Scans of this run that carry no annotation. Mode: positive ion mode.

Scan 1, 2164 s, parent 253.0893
123.0299:6 137.1600:6 139.0209:4 151.0832:8 169.0333:5 175.1992:12 177.1319:8 193.0049:29 195.1005:12 196.2231:12 207.1568:8 211.1343:40 217.2719:20 235.2673:100

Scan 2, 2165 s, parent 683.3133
341.0497:14 355.1575:20 359.0820:2 428.3446:4 429.1234:100 445.2267:3 666.2728:30

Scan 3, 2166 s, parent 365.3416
165.2020:10 179.2058:13 183.0773:13 197.1055:11 211.1656:12 221.2274:10 225.2046:19 239.2120:14 267.2097:15 281.2912:23 329.3701:15 335.3769:15 347.3041:100 348.3369:11

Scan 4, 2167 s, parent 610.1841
147.0659:4 149.0451:14 221.0847:32 239.0953:10 266.9993:12 281.0516:18 285.0100:21 299.0622:14 326.9656:2 344.9769:3 355.0706:100 400.9853:15 415.0374:10 418.9958:4

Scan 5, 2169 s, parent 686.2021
149.0451:47 221.0845:60 223.0805:22 225.0434:41 341.0183:89 342.0184:45 343.0157:100 355.0710:56 356.0704:36 357.0683:67 359.0288:63 360.0294:30 361.0262:80 431.0876:49

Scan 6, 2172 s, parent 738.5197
124.9998:2 184.0734:100 185.0769:28 186.0777:11 738.5171:2

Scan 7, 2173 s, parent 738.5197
184.0301:100 185.0255:30 186.1047:14 482.4157:3 497.4495:3 597.6154:3 652.8604:2 653.5828:2 679.5620:2 680.4842:2 695.0943:2 702.4662:2 720.6360:7 721.6398:5

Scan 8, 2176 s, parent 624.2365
128.9537:4 147.0655:8 149.0450:35 167.0555:4 207.0326:17 221.0846:100 225.0432:55 239.0952:27 281.0518:27 295.1033:34 299.0614:19 341.0117:3 355.0696:7 369.1218:9

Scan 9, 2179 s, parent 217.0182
110.1146:6 111.0626:7 114.1323:4 115.0679:6 121.1542:3 130.0244:3 131.0546:3 155.0533:63 157.0109:78 158.0327:10 159.1684:7 161.0479:3 173.0331:100 199.0538:79

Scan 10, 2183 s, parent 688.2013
283.0523:7 343.0742:9 344.9900:9 357.0867:20 359.1132:10 429.1906:24 430.1225:24 431.1534:100 432.1547:46 433.1135:94 628.3174:9 669.8885:11 670.6381:13 671.7547:10

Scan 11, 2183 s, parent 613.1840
149.0453:24 221.0847:39 222.0851:22 223.0809:23 282.0503:16 283.0481:19 286.0103:18 287.0060:19 355.0700:36 356.0701:74 357.0677:100 358.0676:95 402.9839:15 403.9799:13

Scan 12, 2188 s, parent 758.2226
149.0449:19 184.0735:69 221.0846:19 225.0431:9 281.0514:44 299.0620:33 341.0176:28 355.0704:25 359.0287:20 415.0371:30 429.0881:18 503.1082:7 575.4280:64 699.4208:100

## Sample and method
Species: Homo sapiens
Instrument: LTQ Orbitrap Velos
Preparation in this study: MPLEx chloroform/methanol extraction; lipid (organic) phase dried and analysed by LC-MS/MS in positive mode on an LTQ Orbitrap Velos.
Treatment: MERS-CoV delta16 mutant infection
Time: 0 hours
Method: lipidomics, positive mode
Material: Calu-3 2B4 cells
Project: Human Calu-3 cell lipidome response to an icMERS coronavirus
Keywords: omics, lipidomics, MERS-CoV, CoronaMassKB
